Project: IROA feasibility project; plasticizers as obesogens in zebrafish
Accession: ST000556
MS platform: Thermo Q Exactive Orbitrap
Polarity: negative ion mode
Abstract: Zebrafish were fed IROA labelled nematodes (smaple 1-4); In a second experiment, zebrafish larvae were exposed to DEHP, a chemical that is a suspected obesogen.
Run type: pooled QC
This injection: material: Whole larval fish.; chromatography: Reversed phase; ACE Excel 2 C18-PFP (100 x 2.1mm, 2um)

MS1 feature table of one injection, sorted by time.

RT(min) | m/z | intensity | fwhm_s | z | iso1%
0.05 | 120.032 | 1.9e5 | 1 | - | -
0.06 | 82.954 | 4.2e5 | 1 | - | -
0.06 | 163.908 | 2.1e5 | 1 | - | -
0.06 | 93.020 | 2.1e5 | 1 | - | -
0.06 | 132.868 | 3.9e5 | 1 | - | -
0.06 | 134.865 | 3.8e5 | 1 | - | -
0.06 | 804.577 | 1.6e5 | 1 | - | -
0.06 | 123.902 | 1.5e5 | 1 | - | -
0.06 | 84.951 | 1.3e5 | 1 | - | -
0.06 | 165.041 | 1.3e5 | 1 | - | -
0.06 | 116.928 | 1.0e5 | 1 | - | -
0.06 | 125.900 | 9.4e4 | 1 | - | -
0.06 | 102.956 | 3.3e5 | 1 | - | -
0.06 | 326.902 | 2.5e5 | 1 | - | -
0.06 | 248.960 | 1.6e5 | 1 | - | -
0.06 | 104.954 | 1.4e5 | 1 | - | -
0.06 | 121.029 | 1.2e5 | 2 | - | -
0.06 | 164.957 | 1.1e5 | 1 | - | -
0.06 | 248.888 | 9.3e4 | 1 | - | -
0.06 | 472.835 | 8.6e4 | 1 | - | -
0.06 | 316.874 | 6.4e4 | 1 | - | -
0.07 | 188.933 | 5.3e5 | 1 | - | -
0.07 | 144.943 | 4.9e5 | 1 | - | -
0.07 | 320.887 | 4.8e5 | 1 | - | -
0.07 | 143.939 | 4.4e5 | 1 | - | -
0.07 | 128.878 | 4.3e5 | 1 | - | -
0.07 | 180.974 | 4.0e5 | 1 | - | -
0.07 | 240.910 | 4.0e5 | 1 | 1 | 7
0.07 | 138.907 | 3.1e5 | 1 | - | -
0.07 | 316.802 | 2.3e5 | 1 | - | -
0.07 | 298.835 | 2.2e5 | 1 | - | -
0.07 | 328.827 | 2.1e5 | 1 | - | -
0.07 | 189.931 | 2.0e5 | 2 | - | -
0.07 | 196.895 | 1.9e5 | 1 | - | -
0.07 | 334.862 | 1.9e5 | 1 | - | -
0.07 | 262.858 | 1.8e5 | 1 | - | -
0.07 | 178.978 | 1.6e5 | 1 | - | -
0.07 | 318.798 | 1.5e5 | 1 | - | -
0.07 | 306.868 | 1.5e5 | 1 | - | -
0.07 | 145.942 | 1.4e5 | 2 | - | -
0.07 | 376.850 | 1.4e5 | 1 | - | -
0.07 | 476.775 | 1.4e5 | 1 | - | -
0.07 | 137.024 | 1.2e5 | 2 | - | -
0.07 | 310.861 | 1.2e5 | 1 | - | -
0.07 | 203.937 | 1.2e5 | 1 | - | -
0.07 | 404.845 | 1.2e5 | 1 | - | -
0.07 | 148.919 | 1.2e5 | 1 | - | -
0.07 | 174.865 | 1.1e5 | 1 | - | -
0.07 | 466.818 | 1.0e5 | 1 | - | -
0.07 | 92.919 | 9.8e4 | 1 | - | -
0.07 | 178.904 | 9.7e4 | 1 | - | -
0.07 | 152.978 | 9.5e4 | 1 | - | -
0.07 | 335.861 | 9.5e4 | 1 | - | -
0.07 | 482.791 | 9.5e4 | 1 | - | -
0.07 | 147.939 | 8.7e4 | 1 | - | -
0.07 | 388.874 | 8.7e4 | 1 | - | -
0.07 | 324.835 | 8.4e4 | 1 | - | -
0.07 | 300.831 | 8.2e4 | 1 | - | -
0.07 | 194.925 | 8.0e4 | 1 | - | -
0.07 | 197.890 | 6.6e4 | 1 | - | -
0.07 | 177.900 | 6.6e4 | 1 | - | -
0.07 | 231.932 | 6.6e4 | 4 | 1 | 8
0.07 | 386.841 | 6.3e4 | 1 | - | -
0.07 | 134.914 | 6.2e4 | 1 | - | -
0.07 | 96.969 | 3.3e5 | 31 | - | -
0.07 | 84.008 | 2.0e5 | 7 | - | -
0.07 | 141.030 | 1.8e5 | 2 | - | -
0.07 | 125.036 | 1.5e5 | 1 | - | -
0.07 | 111.020 | 1.3e5 | 1 | - | -
0.07 | 114.020 | 1.2e5 | 9 | - | -
0.07 | 152.046 | 9.8e4 | 1 | - | -
0.07 | 116.035 | 9.0e4 | 1 | - | -
0.07 | 98.024 | 8.2e4 | 1 | - | -
0.07 | 238.892 | 6.5e4 | 5 | - | -
0.07 | 129.031 | 6.4e4 | 1 | - | -
0.07 | 95.025 | 6.2e4 | 1 | - | -
0.08 | 188.913 | 3.2e5 | 1 | - | -
0.08 | 232.902 | 3.0e5 | 1 | 1 | 5
0.08 | 130.014 | 2.0e5 | 7 | - | -
0.08 | 103.003 | 1.9e5 | 10 | - | -
0.08 | 144.923 | 1.3e5 | 1 | - | -
0.08 | 178.884 | 1.2e5 | 1 | - | -
0.08 | 173.926 | 1.2e5 | 1 | - | -
0.08 | 99.019 | 9.6e4 | 5 | - | -
0.08 | 124.028 | 9.2e4 | 1 | - | -
0.08 | 112.004 | 7.4e4 | 6 | - | -
0.08 | 75.008 | 7.3e4 | 31 | - | -
0.08 | 129.936 | 7.0e4 | 1 | - | -
0.08 | 160.918 | 6.6e4 | 1 | - | -
0.08 | 322.898 | 1.5e5 | 1 | - | -
0.08 | 171.910 | 8.3e4 | 2 | - | -
0.10 | 199.805 | 7.0e4 | 4 | - | -
0.10 | 197.808 | 1.4e5 | 4 | - | -
0.10 | 195.810 | 1.1e5 | 4 | - | -
0.10 | 146.946 | 8.2e4 | 19 | - | -
0.10 | 148.025 | 6.9e4 | 29 | - | -
0.12 | 85.004 | 5.0e5 | 5 | - | -
0.12 | 92.025 | 1.3e5 | 3 | - | -
0.12 | 103.014 | 8.0e4 | 31 | - | -
0.13 | 72.993 | 3.6e5 | 30 | - | -
0.14 | 118.015 | 1.6e5 | 28 | - | -
0.14 | 88.899 | 8.4e4 | 1 | - | -
0.15 | 92.025 | 1.4e5 | 4 | - | -
0.15 | 132.030 | 8.6e4 | 22 | 1 | 6
0.16 | 138.031 | 6.3e4 | 14 | - | -
0.16 | 89.075 | 1.2e5 | 1 | - | -
0.17 | 85.004 | 4.7e5 | 30 | - | -
0.20 | 89.075 | 9.1e4 | 2 | - | -
0.20 | 92.025 | 1.2e5 | 1 | - | -
0.21 | 88.965 | 1.2e5 | 10 | - | -
0.23 | 92.025 | 1.0e5 | 1 | - | -
0.23 | 112.999 | 6.8e4 | 30 | - | -
0.27 | 88.902 | 6.5e4 | 1 | - | -
0.28 | 89.074 | 1.0e5 | 3 | - | -
0.28 | 88.899 | 9.9e4 | 1 | - | -
0.30 | 88.965 | 1.2e5 | 4 | - | -
0.33 | 128.981 | 6.3e4 | 30 | - | -
0.34 | 201.968 | 6.9e4 | 30 | - | -
0.36 | 89.011 | 6.9e4 | 2 | - | -
0.39 | 88.899 | 9.3e4 | 2 | - | -
0.39 | 90.992 | 2.5e5 | 33 | - | -
0.40 | 176.936 | 8.4e4 | 31 | - | -
0.40 | 134.994 | 7.3e4 | 29 | - | -
0.40 | 186.965 | 7.0e4 | 30 | - | -
0.40 | 89.010 | 1.4e5 | 22 | - | -
0.40 | 178.984 | 7.7e4 | 30 | - | -
0.41 | 84.990 | 1.1e5 | 30 | - | -
0.41 | 89.076 | 8.3e4 | 2 | - | -
0.42 | 198.936 | 1.3e5 | 32 | - | -
0.49 | 118.998 | 3.5e5 | 32 | - | -
0.50 | 88.902 | 7.8e4 | 2 | - | -
0.50 | 88.965 | 1.4e5 | 5 | - | -
0.53 | 156.975 | 3.5e5 | 30 | - | -
0.53 | 220.939 | 3.1e5 | 30 | - | -
0.54 | 89.010 | 1.4e5 | 7 | - | -
0.54 | 312.942 | 1.4e5 | 29 | - | -
0.55 | 228.959 | 1.5e5 | 30 | 1 | 9
0.56 | 88.899 | 1.0e5 | 5 | - | -
0.57 | 92.007 | 6.9e4 | 34 | - | -
0.57 | 160.842 | 2.1e5 | 1 | - | -
0.57 | 162.839 | 2.0e5 | 1 | - | -
0.57 | 88.965 | 1.1e5 | 5 | - | -
0.57 | 164.836 | 6.2e4 | 1 | - | -
0.58 | 170.871 | 8.6e4 | 3 | - | -
0.59 | 292.945 | 2.0e5 | 3 | - | -
0.59 | 201.953 | 1.1e5 | 3 | - | -
0.59 | 132.981 | 1.0e5 | 3 | - | -
0.59 | 89.011 | 6.4e4 | 3 | - | -
0.59 | 164.927 | 2.5e5 | 4 | - | -
0.59 | 264.926 | 1.4e5 | 2 | 1 | 24
0.59 | 202.950 | 1.2e5 | 3 | - | -
0.59 | 318.943 | 8.2e4 | 3 | 1 | 20
0.59 | 166.924 | 8.1e4 | 3 | - | -
0.60 | 172.940 | 4.9e5 | 3 | - | -
0.60 | 246.958 | 2.6e5 | 3 | 1 | 18
0.60 | 157.963 | 2.5e5 | 3 | - | -
0.60 | 216.930 | 2.1e5 | 3 | - | -
0.60 | 386.940 | 1.2e5 | 2 | - | -
0.60 | 416.878 | 1.2e5 | 2 | 1 | 24
0.60 | 346.888 | 9.1e4 | 3 | - | -
0.60 | 508.887 | 8.9e4 | 3 | 1 | 29
0.60 | 270.943 | 3.4e5 | 3 | 1 | 28
0.60 | 148.950 | 2.7e5 | 3 | 1 | 14
0.60 | 302.899 | 2.3e5 | 3 | 1 | 7
0.60 | 330.909 | 1.8e5 | 2 | 1 | 22
0.60 | 374.900 | 1.3e5 | 2 | 1 | 17
0.60 | 128.968 | 1.2e5 | 3 | 1 | 17
0.60 | 387.941 | 6.7e4 | 2 | - | -
0.60 | 402.917 | 4.7e5 | 2 | 1 | 33
0.60 | 418.894 | 4.1e5 | 2 | 1 | 21
0.60 | 114.988 | 4.0e5 | 4 | 1 | 14
0.60 | 291.950 | 2.8e5 | 3 | - | -
0.60 | 400.900 | 1.4e5 | 2 | 1 | 31
0.60 | 278.907 | 1.2e5 | 3 | 1 | 20
0.60 | 178.949 | 1.2e5 | 3 | - | -
0.60 | 284.905 | 7.1e4 | 2 | - | -
0.60 | 532.875 | 6.6e4 | 2 | - | -
0.60 | 524.862 | 6.5e4 | 3 | - | -
0.60 | 548.853 | 6.3e4 | 2 | - | -
0.61 | 370.804 | 1.6e5 | 2 | 1 | 30
0.61 | 434.869 | 1.2e5 | 2 | - | -
0.61 | 313.844 | 8.9e4 | 2 | - | -
0.61 | 373.893 | 6.6e4 | 2 | 2 | 47
0.61 | 227.915 | 6.6e4 | 2 | - | -
0.61 | 314.335 | 5.0e5 | 2 | 1 | 7
0.61 | 289.846 | 1.6e5 | 1 | 2 | 19
0.61 | 244.964 | 1.6e5 | 3 | - | -
0.61 | 318.833 | 1.5e5 | 1 | - | -
0.61 | 299.367 | 1.1e5 | 1 | - | -
0.61 | 270.854 | 1.1e5 | 2 | - | -
0.61 | 89.075 | 7.3e4 | 3 | - | -
0.61 | 331.819 | 7.3e4 | 1 | - | -
0.62 | 278.861 | 2.2e5 | 2 | - | -
0.62 | 330.822 | 2.0e5 | 2 | - | -
0.62 | 297.833 | 1.9e5 | 1 | - | -
0.62 | 268.858 | 1.2e5 | 2 | - | -
0.62 | 269.359 | 1.1e5 | 2 | - | -
0.62 | 270.355 | 9.7e4 | 2 | - | -
0.62 | 486.885 | 8.7e4 | 2 | 1 | 22
0.62 | 470.907 | 8.7e4 | 2 | 1 | 36
